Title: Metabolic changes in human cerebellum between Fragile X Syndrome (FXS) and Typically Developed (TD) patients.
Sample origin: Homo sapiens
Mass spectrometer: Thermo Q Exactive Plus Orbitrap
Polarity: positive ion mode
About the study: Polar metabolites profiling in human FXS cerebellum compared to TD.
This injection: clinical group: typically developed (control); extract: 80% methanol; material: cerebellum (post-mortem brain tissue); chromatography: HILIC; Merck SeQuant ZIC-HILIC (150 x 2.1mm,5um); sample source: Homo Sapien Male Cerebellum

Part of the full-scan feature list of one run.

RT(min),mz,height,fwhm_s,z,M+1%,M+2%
4.30,100.113,5.2e5,16,-,-,-
4.30,75.101,2.8e5,13,-,-,-
4.37,92.037,4.4e5,28,-,-,-
4.37,118.087,4.4e5,7,-,-,-
4.40,171.149,2.7e6,15,-,-,-
4.40,104.071,5.4e5,51,-,-,-
4.40,134.027,4.0e5,12,-,-,-
4.40,229.064,3.7e5,18,1,12,-
4.40,88.022,3.3e5,60,-,-,-
4.49,136.062,6.0e6,12,1,6,-
4.52,100.112,5.2e5,10,-,-,-
4.52,90.092,4.3e5,12,-,-,-
4.52,115.070,4.1e5,4,-,-,-
4.52,114.092,3.0e5,76,-,-,-
4.54,220.118,1.6e7,19,1,10,1
4.54,202.107,3.8e5,17,1,9,-
4.54,242.100,2.6e5,17,-,-,-
4.59,171.149,2.8e6,12,-,-,-
4.59,130.159,1.3e6,83,-,-,-
4.59,115.063,6.5e5,6,-,-,-
4.59,100.112,5.6e5,20,-,-,-
4.59,90.092,5.1e5,10,-,-,-
4.62,114.066,1.1e8,6,1,4,-
4.64,166.073,4.7e5,20,1,8,-
4.66,114.062,1.2e6,9,-,-,-
4.66,114.072,3.8e5,16,-,-,-
4.66,114.078,3.5e5,7,-,-,-
4.66,114.055,2.8e5,10,-,-,-
4.66,114.053,2.8e5,14,-,-,-
4.66,114.059,2.7e5,6,-,-,-
4.69,227.125,9.3e6,12,1,9,1
4.69,115.070,6.0e6,10,1,2,-
4.69,115.063,1.6e6,9,1,6,-
4.69,114.061,3.3e5,16,-,-,-
4.71,88.076,4.5e6,20,-,-,-
4.71,114.063,9.2e5,12,-,-,-
4.71,114.071,8.8e5,14,1,12,11
4.71,136.048,6.1e5,14,-,-,-
4.71,152.022,2.6e5,17,-,-,-
4.74,74.097,6.1e6,12,1,6,-
